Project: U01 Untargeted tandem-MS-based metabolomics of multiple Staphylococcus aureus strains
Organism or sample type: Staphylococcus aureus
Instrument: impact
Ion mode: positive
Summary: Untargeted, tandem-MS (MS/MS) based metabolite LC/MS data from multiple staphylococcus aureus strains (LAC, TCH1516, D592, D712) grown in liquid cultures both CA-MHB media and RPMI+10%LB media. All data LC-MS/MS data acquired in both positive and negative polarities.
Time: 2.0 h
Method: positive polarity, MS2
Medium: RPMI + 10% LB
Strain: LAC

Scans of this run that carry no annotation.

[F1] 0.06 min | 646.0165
(272.8722, 6)
(343.9152, 6)
(344.0020, 6)
(380.0427, 6)
(395.9290, 6)
(446.8631, 5)
(522.0227, 5)
(644.0098, 100)
(646.0116, 15)

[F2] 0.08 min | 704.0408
(294.9403, 4)
(394.0223, 4)
(420.9898, 3)
(489.9368, 4)
(509.9423, 4)
(537.2026, 4)
(582.0287, 6)
(602.0255, 13)
(644.0096, 100)
(645.0070, 17)

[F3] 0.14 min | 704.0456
(185.0480, 5)
(358.8170, 5)
(391.0345, 4)
(462.7798, 4)
(477.8413, 6)
(544.0527, 5)
(602.0205, 9)
(644.0133, 100)
(644.8793, 5)
(645.0193, 26)

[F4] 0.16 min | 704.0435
(334.7855, 5)
(342.9260, 4)
(373.9159, 5)
(478.9334, 4)
(546.7925, 4)
(589.0411, 5)
(644.0109, 100)
(644.1094, 5)
(645.0043, 18)
(645.9933, 6)

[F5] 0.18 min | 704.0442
(488.9230, 4)
(494.8969, 5)
(536.7485, 5)
(602.0179, 12)
(602.1528, 4)
(644.0089, 100)
(644.9263, 4)
(645.0035, 7)
(677.9875, 4)

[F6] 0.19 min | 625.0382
(393.9719, 3)
(455.9899, 3)
(475.9947, 3)
(477.9915, 6)
(540.0076, 12)
(541.0123, 4)
(558.0201, 5)
(622.0304, 100)
(623.0336, 34)

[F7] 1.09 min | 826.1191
(146.0594, 3)
(188.0691, 36)
(189.0713, 5)
(205.0958, 9)
(622.0268, 100)
(623.0287, 14)

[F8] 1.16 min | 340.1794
(110.0708, 100)
(130.0506, 17)
(147.0747, 16)
(155.0933, 58)
(249.0988, 27)
(266.1256, 53)
(287.1242, 17)
(288.1096, 37)
(305.1362, 39)
(323.1467, 41)

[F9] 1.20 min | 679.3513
(110.0700, 32)
(155.0891, 18)
(244.1258, 58)
(266.1245, 76)
(323.1410, 47)
(408.2351, 37)
(436.2376, 53)
(437.2325, 27)
(622.0271, 19)
(679.3531, 100)

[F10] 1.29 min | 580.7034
(129.1017, 18)
(130.0457, 13)
(147.0815, 23)
(181.0592, 15)
(185.0508, 14)
(201.1220, 100)
(215.1397, 17)
(229.1222, 34)
(262.1089, 27)
(310.1083, 13)

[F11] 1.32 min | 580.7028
(129.0994, 22)
(130.0427, 25)
(147.0768, 23)
(199.0777, 18)
(201.1235, 100)
(203.1047, 33)
(217.0833, 18)
(228.1005, 15)
(229.1153, 20)
(256.0914, 15)

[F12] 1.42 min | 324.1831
(120.0799, 100)
(121.0780, 14)
(122.0796, 5)
(128.1032, 10)
(129.1060, 9)
(155.0710, 6)
(193.0637, 5)
(224.1051, 6)
(244.1644, 9)
(279.1168, 6)

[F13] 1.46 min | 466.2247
(241.1100, 11)
(266.1137, 6)
(267.1169, 6)
(338.1659, 44)
(339.1679, 4)
(421.2046, 36)
(422.2118, 5)
(449.2043, 16)
(450.2004, 4)
(466.2281, 100)

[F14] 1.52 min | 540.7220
(102.0514, 13)
(130.0521, 23)
(147.0743, 14)
(199.0715, 14)
(201.1235, 100)
(231.1007, 12)
(256.0894, 13)
(262.1009, 14)
(268.1291, 12)
(484.2056, 13)

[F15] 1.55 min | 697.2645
(244.1295, 8)
(259.0974, 6)
(300.1205, 6)
(424.2161, 6)
(453.1955, 17)
(568.2261, 9)
(622.0363, 11)
(680.2635, 6)
(695.3262, 6)
(697.2678, 100)

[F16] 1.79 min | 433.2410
(129.1000, 5)
(132.0804, 5)
(133.0864, 4)
(138.0517, 14)
(183.1130, 6)
(235.1054, 13)
(239.1367, 28)
(336.1896, 35)
(337.1882, 16)
(433.2428, 100)

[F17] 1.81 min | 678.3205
(235.0819, 40)
(244.1277, 100)
(304.1041, 60)
(322.1138, 53)
(323.1099, 14)
(389.1926, 17)
(407.2032, 53)
(417.1869, 59)
(435.2001, 61)
(678.3253, 73)

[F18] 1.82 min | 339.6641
(180.0757, 18)
(190.0609, 24)
(193.0693, 11)
(217.0704, 19)
(235.0810, 100)
(236.0832, 21)
(294.1151, 16)
(304.1013, 50)
(305.1035, 12)
(322.1098, 18)

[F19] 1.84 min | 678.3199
(235.0828, 34)
(244.1291, 100)
(304.1042, 66)
(322.1152, 69)
(332.1460, 22)
(389.1968, 24)
(407.2049, 53)
(417.1887, 77)
(435.1979, 72)
(678.3215, 81)

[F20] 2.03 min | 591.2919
(110.0699, 41)
(157.0943, 39)
(185.0907, 75)
(187.1061, 58)
(223.1540, 52)
(235.0973, 46)
(251.1514, 58)
(332.1450, 100)
(522.2235, 94)
(591.2901, 70)

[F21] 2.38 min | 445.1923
(130.0483, 56)
(147.0758, 30)
(183.1469, 100)
(201.1064, 28)
(211.1429, 35)
(215.1390, 95)
(219.1340, 28)
(241.0819, 30)
(244.1246, 24)
(316.1877, 27)

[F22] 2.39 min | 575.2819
(120.0770, 41)
(216.0962, 41)
(217.1314, 96)
(226.1174, 54)
(229.1532, 46)
(245.1300, 63)
(331.1578, 86)
(428.2149, 100)
(429.2263, 32)
(575.2839, 69)

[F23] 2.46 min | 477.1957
(138.0517, 7)
(215.1365, 13)
(235.0715, 15)
(237.1205, 40)
(263.0650, 20)
(281.0737, 13)
(360.1154, 5)
(378.1283, 71)
(379.1323, 11)
(477.1963, 100)

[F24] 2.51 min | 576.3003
(110.0690, 20)
(155.0916, 17)
(217.1178, 87)
(235.1175, 31)
(266.1234, 42)
(314.1697, 100)
(315.1678, 21)
(363.1754, 48)
(428.2120, 18)
(500.2351, 16)

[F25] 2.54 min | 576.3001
(110.0700, 15)
(217.1180, 73)
(235.1179, 32)
(266.1248, 36)
(314.1706, 100)
(315.1696, 16)
(363.1788, 39)
(419.7202, 13)
(428.2140, 18)
(500.2357, 14)

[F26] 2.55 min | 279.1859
(84.0815, 24)
(116.0678, 13)
(129.1013, 100)
(138.1232, 10)
(155.0821, 8)
(183.1466, 8)
(212.1346, 12)
(230.1438, 16)
(256.1615, 9)
(264.1771, 8)

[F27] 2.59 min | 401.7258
(129.1021, 57)
(136.0611, 100)
(147.0753, 69)
(181.1336, 50)
(183.1457, 55)
(227.1011, 59)
(233.1286, 66)
(244.1267, 92)
(281.1967, 51)
(299.2031, 50)

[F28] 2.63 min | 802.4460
(147.0769, 9)
(217.1190, 8)
(244.1299, 100)
(245.1287, 19)
(261.1211, 10)
(299.2072, 9)
(504.2442, 39)
(505.2503, 13)
(559.3285, 14)
(802.4474, 76)

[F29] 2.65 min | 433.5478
(110.0701, 65)
(217.1202, 79)
(221.1030, 95)
(235.1189, 38)
(285.1021, 75)
(310.1456, 38)
(363.1753, 46)
(388.1699, 100)
(388.6684, 39)
(413.1613, 64)

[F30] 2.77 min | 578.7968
(209.0907, 8)
(217.1172, 100)
(218.1213, 10)
(226.1175, 9)
(235.1169, 9)
(266.1234, 15)
(314.1692, 30)
(337.1500, 9)
(363.1768, 12)
(578.7979, 11)

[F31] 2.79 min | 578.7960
(110.0700, 12)
(217.1173, 100)
(218.1182, 13)
(235.1169, 17)
(244.1276, 10)
(266.1247, 14)
(314.1703, 50)
(315.1646, 9)
(363.1785, 23)
(573.3094, 8)

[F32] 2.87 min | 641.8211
(217.1171, 58)
(235.1177, 19)
(269.1057, 28)
(314.1701, 100)
(315.1717, 14)
(363.1761, 20)
(380.1716, 13)
(397.1645, 28)
(485.2404, 11)
(573.3079, 11)

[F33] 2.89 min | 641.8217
(217.1177, 73)
(235.1171, 18)
(269.1053, 35)
(314.1692, 100)
(315.1705, 10)
(363.1802, 24)
(380.1696, 15)
(391.1695, 11)
(397.1648, 28)
(641.8159, 10)

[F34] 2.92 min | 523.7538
(110.0699, 37)
(129.1010, 20)
(217.1180, 100)
(226.1168, 12)
(227.1163, 24)
(231.0958, 10)
(244.0920, 26)
(244.1288, 14)
(245.1107, 20)
(436.1844, 12)

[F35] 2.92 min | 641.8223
(110.0721, 13)
(217.1185, 58)
(235.1190, 19)
(269.1062, 41)
(314.1694, 100)
(315.1749, 26)
(363.1700, 16)
(380.1731, 14)
(397.1656, 27)
(641.8200, 16)

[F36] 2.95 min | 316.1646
(112.0861, 13)
(141.1009, 7)
(183.1223, 20)
(195.0750, 12)
(200.1487, 28)
(213.0857, 23)
(227.1123, 14)
(255.1071, 14)
(272.1345, 100)
(273.1347, 12)

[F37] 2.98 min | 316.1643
(112.0854, 16)
(157.1080, 13)
(183.1227, 38)
(195.0729, 12)
(200.1478, 32)
(213.0873, 20)
(227.1137, 16)
(255.1079, 21)
(272.1333, 100)
(273.1353, 12)

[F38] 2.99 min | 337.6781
(110.0702, 26)
(130.0481, 40)
(136.0744, 31)
(143.1154, 46)
(147.0749, 59)
(227.1022, 33)
(233.1283, 68)
(244.1277, 100)
(245.1327, 12)
(261.1234, 14)

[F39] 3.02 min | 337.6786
(110.0698, 11)
(130.0482, 45)
(136.0745, 39)
(143.1165, 52)
(147.0754, 70)
(227.1013, 32)
(233.1283, 65)
(244.1286, 100)
(245.1318, 13)
(261.1231, 17)

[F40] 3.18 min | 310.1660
(104.0512, 18)
(120.0793, 35)
(129.1010, 19)
(130.0856, 32)
(147.1116, 37)
(217.1318, 40)
(226.1550, 19)
(244.1642, 100)
(245.1665, 15)
(300.1689, 21)

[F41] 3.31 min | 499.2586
(110.0700, 17)
(191.0806, 24)
(217.1174, 89)
(266.1250, 19)
(314.1698, 51)
(346.1497, 54)
(363.1768, 57)
(446.2121, 30)
(474.2086, 100)
(475.2109, 26)

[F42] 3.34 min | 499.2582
(110.0696, 16)
(191.0800, 28)
(217.1171, 93)
(266.1237, 20)
(314.1693, 48)
(346.1508, 55)
(363.1760, 58)
(446.2136, 28)
(474.2077, 100)
(475.2093, 27)

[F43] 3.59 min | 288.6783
(95.0579, 5)
(110.0699, 100)
(111.0716, 7)
(116.0695, 19)
(178.1322, 60)
(179.1338, 7)
(206.1276, 6)
(223.1544, 47)
(224.1572, 8)
(251.1477, 17)

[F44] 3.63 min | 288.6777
(95.0586, 5)
(110.0700, 100)
(111.0724, 7)
(116.0696, 16)
(178.1324, 57)
(179.1352, 8)
(206.1278, 6)
(223.1544, 50)
(224.1568, 7)
(251.1490, 16)

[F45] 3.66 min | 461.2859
(110.0697, 8)
(169.1308, 15)
(197.1262, 13)
(223.1552, 15)
(229.1526, 18)
(263.1377, 100)
(264.1411, 18)
(348.1907, 8)
(360.1912, 54)
(361.1927, 15)

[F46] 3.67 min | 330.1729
(120.0776, 42)
(141.1027, 20)
(143.1140, 35)
(169.0990, 21)
(171.1115, 28)
(217.1319, 100)
(218.1341, 14)
(225.0982, 20)
(227.1016, 17)
(245.1130, 82)

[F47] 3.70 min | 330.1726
(120.0793, 59)
(141.1007, 39)
(143.1178, 33)
(169.0938, 14)
(171.1128, 32)
(174.1274, 11)
(217.1325, 100)
(225.0938, 9)
(227.0997, 15)
(245.1136, 66)

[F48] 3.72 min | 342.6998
(86.0975, 20)
(102.0538, 8)
(183.1540, 10)
(197.1235, 7)
(213.0854, 19)
(215.1382, 100)
(216.1419, 20)
(230.1147, 15)
(243.1316, 87)
(244.1346, 12)

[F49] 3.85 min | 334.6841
(125.0706, 25)
(141.1007, 24)
(156.1006, 47)
(167.0808, 57)
(184.1071, 27)
(195.0762, 25)
(201.1226, 100)
(212.1025, 47)
(229.1553, 40)
(309.1449, 28)

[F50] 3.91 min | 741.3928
(116.0677, 21)
(211.1418, 43)
(230.1142, 84)
(244.1315, 50)
(326.2097, 30)
(365.2183, 22)
(440.2488, 21)
(484.2916, 33)
(512.2874, 54)
(741.3974, 100)

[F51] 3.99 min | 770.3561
(213.0858, 10)
(230.1139, 100)
(231.1157, 12)
(244.1303, 19)
(329.0952, 29)
(414.1874, 7)
(440.2501, 7)
(442.1821, 27)
(443.1903, 7)
(541.2493, 8)

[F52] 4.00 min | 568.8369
(129.1010, 7)
(133.0592, 6)
(198.1219, 8)
(213.0865, 18)
(226.1181, 45)
(230.1126, 100)
(231.1153, 11)
(339.2018, 22)
(468.2441, 33)
(469.2477, 8)

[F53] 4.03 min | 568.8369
(129.1008, 5)
(133.0601, 6)
(198.1230, 6)
(213.0874, 21)
(226.1180, 39)
(230.1133, 100)
(231.1168, 10)
(339.2016, 19)
(468.2459, 33)
(469.2487, 7)

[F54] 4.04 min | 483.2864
(155.0816, 16)
(183.1477, 30)
(195.1112, 14)
(211.1441, 35)
(215.1381, 100)
(294.1799, 10)
(308.1968, 21)
(312.1980, 11)
(391.2317, 18)
(409.2430, 16)

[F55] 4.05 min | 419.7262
(155.0804, 100)
(183.1481, 64)
(213.0856, 31)
(217.1323, 75)
(230.1116, 92)
(240.1697, 25)
(245.1277, 36)
(252.1331, 29)
(337.2211, 42)
(399.2019, 24)

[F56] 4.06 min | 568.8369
(129.1011, 9)
(213.0859, 21)
(226.1165, 39)
(230.1132, 100)
(231.1154, 13)
(243.1343, 10)
(339.2018, 16)
(340.2053, 5)
(468.2453, 29)
(469.2444, 6)

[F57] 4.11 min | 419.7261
(155.0814, 100)
(183.1482, 64)
(213.0845, 36)
(217.1324, 71)
(230.1124, 76)
(240.1684, 29)
(245.1270, 45)
(252.1337, 34)
(337.2234, 49)
(399.2008, 29)

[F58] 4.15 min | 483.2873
(183.1481, 38)
(211.1430, 39)
(215.1383, 100)
(216.1429, 13)
(294.1752, 11)
(308.1955, 13)
(312.1917, 10)
(365.2200, 9)
(391.2344, 12)
(409.2419, 16)

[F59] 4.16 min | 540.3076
(155.1160, 20)
(183.1119, 14)
(183.1477, 14)
(195.1119, 12)
(200.1383, 82)
(211.1428, 15)
(215.1381, 100)
(308.1971, 18)
(409.2437, 20)
(537.3002, 12)

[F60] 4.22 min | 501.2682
(127.0859, 30)
(136.0750, 78)
(155.0810, 24)
(169.1322, 47)
(181.0966, 37)
(197.1287, 31)
(215.1374, 100)
(272.1592, 22)
(292.1282, 47)
(421.1707, 17)

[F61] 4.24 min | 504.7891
(197.1292, 16)
(198.1237, 12)
(213.0864, 27)
(226.1178, 68)
(230.1133, 100)
(231.1158, 12)
(325.1854, 18)
(339.2013, 32)
(438.2715, 17)
(468.2447, 37)

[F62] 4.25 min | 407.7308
(114.0891, 41)
(130.0463, 24)
(147.0759, 37)
(169.1322, 48)
(216.1218, 42)
(227.1028, 39)
(227.1747, 71)
(234.1328, 24)
(244.1276, 100)
(255.1680, 72)

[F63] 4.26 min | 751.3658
(166.0856, 19)
(197.1281, 24)
(233.1292, 33)
(261.1239, 43)
(263.1377, 73)
(326.1712, 47)
(360.1935, 30)
(489.2349, 100)
(490.2359, 21)
(751.3672, 84)

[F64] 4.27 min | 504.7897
(197.1261, 28)
(213.0855, 26)
(226.1163, 50)
(230.1122, 100)
(231.1148, 13)
(307.1731, 13)
(325.1840, 15)
(339.1971, 25)
(438.2660, 18)
(468.2417, 48)

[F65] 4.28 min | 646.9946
(120.0795, 32)
(226.1187, 31)
(266.1248, 34)
(278.1468, 26)
(331.1588, 56)
(419.7201, 32)
(428.2151, 100)
(536.2468, 28)
(616.8254, 25)
(628.2977, 26)

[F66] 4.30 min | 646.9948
(120.0800, 38)
(217.0827, 32)
(226.1178, 39)
(266.1235, 30)
(278.1483, 47)
(323.1701, 31)
(331.1589, 58)
(363.1779, 45)
(419.7167, 37)
(428.2123, 100)

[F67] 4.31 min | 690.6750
(120.0789, 33)
(195.1115, 33)
(226.1166, 30)
(269.1057, 33)
(323.1695, 27)
(331.1589, 54)
(380.1685, 29)
(428.2117, 100)
(485.2376, 28)
(673.3428, 33)

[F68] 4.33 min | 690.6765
(120.0803, 31)
(183.1476, 28)
(217.1329, 31)
(226.1182, 47)
(229.1550, 31)
(245.1260, 30)
(269.1062, 31)
(331.1580, 43)
(344.1783, 32)
(428.2112, 100)

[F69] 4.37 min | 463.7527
(120.0783, 46)
(169.1339, 27)
(195.1137, 17)
(197.1307, 20)
(217.1334, 42)
(245.1129, 100)
(342.1831, 49)
(427.2671, 21)
(441.2552, 23)
(455.2643, 39)

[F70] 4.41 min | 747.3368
(147.1128, 8)
(226.1551, 14)
(232.0601, 4)
(244.1644, 100)
(245.1659, 9)
(329.1133, 6)
(357.1099, 39)
(358.1153, 6)
(488.2788, 6)
(747.3389, 100)

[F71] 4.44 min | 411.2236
(155.0803, 20)
(167.0823, 23)
(169.1323, 100)
(170.1382, 17)
(195.0747, 22)
(197.1269, 51)
(215.1384, 62)
(272.1578, 17)
(338.1334, 29)
(367.2310, 23)

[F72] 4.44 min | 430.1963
(217.1312, 22)
(226.1520, 19)
(287.1569, 33)
(309.1330, 16)
(310.1564, 21)
(316.1414, 26)
(380.6608, 100)
(381.1636, 56)
(423.1857, 27)
(430.1956, 55)

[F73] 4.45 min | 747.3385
(129.1031, 5)
(147.1127, 10)
(226.1545, 10)
(229.1526, 5)
(244.1644, 95)
(245.1665, 11)
(357.1104, 34)
(358.1136, 4)
(504.1771, 4)
(747.3377, 100)

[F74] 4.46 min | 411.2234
(127.0849, 16)
(167.0797, 35)
(169.1329, 100)
(183.1486, 11)
(195.0742, 32)
(197.1271, 24)
(215.1393, 62)
(255.0866, 11)
(292.1237, 15)
(338.1357, 27)

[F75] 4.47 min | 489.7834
(116.0696, 14)
(173.1281, 57)
(198.1225, 16)
(226.1176, 64)
(229.1534, 100)
(326.2068, 36)
(340.1628, 67)
(341.1653, 18)
(425.2494, 13)
(453.2441, 34)

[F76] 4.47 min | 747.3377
(147.1149, 12)
(217.1317, 6)
(226.1577, 7)
(229.1524, 12)
(232.0652, 7)
(244.1354, 11)
(244.1639, 89)
(312.1894, 8)
(357.1095, 32)
(747.3359, 100)

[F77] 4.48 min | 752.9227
(215.1369, 100)
(216.1407, 13)
(226.1167, 27)
(316.1855, 13)
(340.1587, 41)
(425.2493, 14)
(453.2427, 42)
(635.3519, 14)
(638.3488, 23)
(653.3564, 26)

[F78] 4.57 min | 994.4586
(233.1292, 20)
(261.1225, 67)
(358.1354, 23)
(376.1853, 100)
(505.2052, 27)
(591.2766, 23)
(601.2651, 19)
(618.2864, 49)
(619.2766, 46)
(994.4547, 38)

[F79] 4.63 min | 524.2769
(171.1483, 80)
(217.1329, 36)
(245.1146, 95)
(342.1823, 40)
(358.2130, 23)
(376.6821, 42)
(425.2080, 100)
(425.7088, 51)
(455.2639, 43)
(508.2402, 24)

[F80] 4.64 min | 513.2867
(120.0797, 26)
(171.1484, 25)
(195.1120, 18)
(217.1326, 33)
(245.1142, 100)
(342.1800, 46)
(358.2102, 13)
(427.2680, 20)
(455.2639, 37)
(472.2904, 18)

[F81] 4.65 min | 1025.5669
(455.2648, 11)
(583.3224, 32)
(584.3260, 10)
(653.4002, 9)
(781.4588, 43)
(782.4631, 19)
(827.4280, 100)
(828.4309, 43)
(829.4354, 10)
(1025.5667, 65)

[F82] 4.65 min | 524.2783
(171.1486, 100)
(199.1441, 23)
(217.1311, 28)
(245.1162, 93)
(342.1851, 27)
(376.6877, 27)
(425.2096, 90)
(425.7083, 26)
(455.2639, 43)
(508.2369, 27)

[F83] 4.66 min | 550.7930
(136.0745, 23)
(155.0803, 23)
(183.1483, 25)
(213.0855, 22)
(217.1331, 22)
(230.1125, 100)
(235.1437, 17)
(252.1334, 17)
(337.2221, 40)
(365.2175, 26)

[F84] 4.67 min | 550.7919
(136.0743, 24)
(155.0801, 28)
(183.1475, 31)
(213.0858, 20)
(217.1336, 22)
(230.1124, 100)
(235.1437, 25)
(245.1277, 19)
(337.2224, 40)
(365.2173, 22)

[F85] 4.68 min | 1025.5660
(342.1779, 9)
(455.2655, 12)
(583.3229, 35)
(584.3260, 10)
(781.4600, 46)
(782.4626, 19)
(827.4289, 100)
(828.4321, 40)
(829.4341, 9)
(1025.5629, 63)

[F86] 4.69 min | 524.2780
(120.0804, 26)
(171.1474, 41)
(199.1414, 30)
(229.1552, 27)
(245.1111, 100)
(342.1781, 32)
(376.6816, 29)
(425.2039, 84)
(425.7080, 25)
(455.2679, 50)

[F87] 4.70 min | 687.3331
(167.0807, 10)
(185.0917, 7)
(212.1023, 23)
(217.0813, 22)
(229.1538, 100)
(230.1577, 11)
(288.1195, 8)
(309.1454, 8)
(440.2495, 17)
(534.2214, 21)

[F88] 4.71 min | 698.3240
(167.0791, 8)
(189.0852, 13)
(212.1028, 15)
(217.0812, 36)
(229.1534, 100)
(230.1572, 13)
(288.1172, 10)
(440.2526, 11)
(534.2179, 10)
(554.7671, 8)

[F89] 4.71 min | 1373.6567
(212.1019, 18)
(229.1527, 31)
(440.2507, 69)
(441.2517, 16)
(821.3290, 15)
(916.4091, 13)
(934.4149, 68)
(935.4168, 35)
(936.4115, 10)
(1373.6561, 100)

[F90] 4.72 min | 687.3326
(167.0797, 10)
(185.0904, 7)
(212.1020, 21)
(217.0811, 27)
(229.1535, 100)
(230.1556, 11)
(288.1177, 8)
(309.1439, 11)
(440.2470, 14)
(534.2173, 19)

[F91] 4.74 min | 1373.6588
(229.1529, 21)
(440.2516, 62)
(441.2524, 15)
(534.2186, 10)
(553.3350, 11)
(821.3417, 13)
(916.4061, 14)
(934.4135, 61)
(935.4194, 30)
(1373.6628, 100)

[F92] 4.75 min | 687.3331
(167.0800, 11)
(185.0915, 7)
(212.1026, 16)
(217.0804, 30)
(229.1532, 100)
(230.1572, 8)
(288.1196, 9)
(309.1452, 7)
(440.2464, 17)
(534.2204, 18)

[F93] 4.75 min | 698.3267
(183.1486, 12)
(189.0863, 16)
(212.1008, 25)
(217.0798, 44)
(229.1545, 100)
(288.1189, 15)
(309.1479, 20)
(440.2545, 13)
(554.7643, 13)
(662.1967, 15)

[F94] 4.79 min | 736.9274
(213.1232, 100)
(214.1243, 12)
(217.1344, 14)
(229.1556, 9)
(245.1274, 30)
(246.1331, 7)
(263.1413, 9)
(360.1871, 20)
(620.3447, 7)
(638.3570, 9)

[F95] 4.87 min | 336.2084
(98.0579, 12)
(120.0795, 100)
(121.0829, 12)
(126.0545, 15)
(167.1152, 17)
(171.1479, 40)
(182.1163, 10)
(195.1133, 15)
(199.1423, 17)
(217.1328, 24)

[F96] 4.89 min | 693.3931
(86.0973, 2)
(229.1524, 2)
(244.1295, 3)
(245.1372, 2)
(433.2416, 6)
(534.3049, 3)
(580.3104, 34)
(581.3190, 8)
(622.0269, 2)
(693.3956, 100)

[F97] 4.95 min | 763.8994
(147.0739, 12)
(217.1325, 8)
(230.1143, 9)
(244.1282, 100)
(245.1289, 26)
(337.2193, 12)
(360.1870, 15)
(413.1938, 8)
(609.3311, 7)
(656.3245, 9)

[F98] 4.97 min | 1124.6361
(344.1819, 12)
(472.2395, 12)
(583.3240, 38)
(584.3270, 12)
(781.4606, 58)
(782.4639, 25)
(926.4980, 100)
(927.5007, 53)
(928.5056, 14)
(1124.6376, 99)

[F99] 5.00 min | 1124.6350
(455.2657, 12)
(472.2405, 11)
(583.3252, 44)
(584.3292, 15)
(781.4630, 50)
(782.4662, 24)
(926.5001, 100)
(927.5039, 49)
(928.5067, 14)
(1124.6333, 86)

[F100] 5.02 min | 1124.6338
(342.1814, 12)
(455.2664, 16)
(583.3259, 41)
(584.3300, 14)
(781.4593, 47)
(782.4640, 23)
(926.5002, 100)
(927.5025, 52)
(928.5037, 14)
(1124.6339, 78)

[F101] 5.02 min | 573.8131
(171.1486, 91)
(199.1057, 59)
(227.0977, 36)
(245.1263, 40)
(342.1825, 51)
(344.1805, 54)
(455.2616, 60)
(474.7426, 100)
(475.2399, 45)
(475.7456, 34)

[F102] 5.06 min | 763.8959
(136.0750, 11)
(217.1350, 15)
(230.1135, 21)
(244.1290, 100)
(245.1325, 25)
(300.1203, 12)
(326.2040, 13)
(337.2207, 27)
(360.1943, 12)
(609.3512, 13)

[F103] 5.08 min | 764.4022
(213.0911, 20)
(217.1308, 17)
(222.1250, 14)
(227.1024, 13)
(229.1549, 17)
(244.1286, 100)
(245.1317, 28)
(252.1351, 12)
(326.2052, 15)
(365.2181, 47)

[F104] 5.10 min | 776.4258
(197.1282, 20)
(230.1102, 15)
(244.1313, 17)
(245.1120, 100)
(246.1144, 17)
(455.2715, 17)
(583.3198, 34)
(707.4015, 16)
(725.4211, 19)
(726.4188, 17)

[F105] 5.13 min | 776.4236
(197.1262, 12)
(230.1119, 26)
(245.1116, 100)
(296.1940, 22)
(342.1772, 12)
(395.2642, 9)
(583.3215, 27)
(584.3280, 11)
(707.4053, 9)
(725.4141, 17)

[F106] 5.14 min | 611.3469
(169.1317, 16)
(197.1264, 27)
(217.1344, 11)
(245.1122, 100)
(296.1942, 25)
(342.1805, 20)
(395.2646, 18)
(455.2649, 14)
(492.3131, 11)
(583.3156, 20)

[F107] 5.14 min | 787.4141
(169.1353, 15)
(215.1423, 12)
(230.1120, 76)
(245.1108, 100)
(246.1234, 14)
(316.1857, 14)
(342.1865, 11)
(583.3172, 24)
(644.0093, 20)
(725.4178, 16)

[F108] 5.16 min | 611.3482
(169.1319, 18)
(197.1283, 46)
(217.1304, 11)
(245.1125, 100)
(296.1977, 24)
(342.1784, 17)
(395.2637, 20)
(427.2686, 14)
(455.2646, 19)
(583.3220, 30)

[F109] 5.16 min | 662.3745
(197.1245, 10)
(245.1123, 100)
(246.1161, 14)
(297.1905, 12)
(298.1781, 15)
(342.1790, 13)
(397.2406, 17)
(455.2735, 14)
(496.3090, 10)
(583.3171, 26)

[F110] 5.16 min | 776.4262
(230.1101, 21)
(245.1153, 100)
(246.1151, 14)
(331.1584, 14)
(355.1597, 12)
(367.2759, 12)
(583.3211, 33)
(707.4279, 13)
(725.4189, 22)
(726.4052, 14)

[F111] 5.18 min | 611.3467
(197.1285, 35)
(245.1108, 100)
(246.1190, 17)
(296.1956, 28)
(342.1815, 15)
(355.1607, 15)
(395.2651, 18)
(455.2571, 24)
(472.2916, 14)
(583.3193, 23)

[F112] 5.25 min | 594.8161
(120.0767, 19)
(198.1133, 21)
(229.1552, 24)
(244.1277, 25)
(245.1130, 100)
(342.1768, 42)
(427.2643, 32)
(455.2665, 37)
(583.3127, 39)
(584.3190, 19)

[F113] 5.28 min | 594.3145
(120.0814, 12)
(213.1598, 12)
(234.1327, 11)
(245.1118, 100)
(342.1783, 55)
(427.2687, 17)
(455.2638, 19)
(456.2679, 11)
(555.3324, 15)
(583.3244, 27)

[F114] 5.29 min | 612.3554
(171.1474, 100)
(199.1061, 43)
(199.1438, 52)
(227.0999, 26)
(229.1203, 29)
(342.1758, 31)
(344.1811, 61)
(455.2608, 33)
(472.2895, 24)
(583.3317, 33)

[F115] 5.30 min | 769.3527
(199.1406, 4)
(215.1415, 5)
(229.1543, 5)
(342.1780, 6)
(376.2186, 5)
(398.1665, 4)
(473.2741, 53)
(474.2809, 16)
(672.2968, 6)
(769.3550, 100)

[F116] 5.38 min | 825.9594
(199.1055, 34)
(227.1017, 72)
(296.1940, 31)
(344.1806, 100)
(345.1847, 30)
(527.2877, 25)
(583.3231, 59)
(584.3266, 35)
(707.4016, 24)
(725.4181, 60)

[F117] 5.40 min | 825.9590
(227.1018, 39)
(230.1154, 38)
(296.2005, 32)
(344.1816, 100)
(583.3240, 57)
(584.3336, 19)
(707.4273, 25)
(708.4132, 22)
(725.4208, 42)
(726.4258, 21)

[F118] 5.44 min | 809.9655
(200.1401, 15)
(215.1349, 13)
(263.1395, 55)
(264.1363, 6)
(360.1916, 100)
(361.1972, 19)
(557.0076, 5)
(622.0162, 7)
(625.8392, 6)
(638.3464, 10)
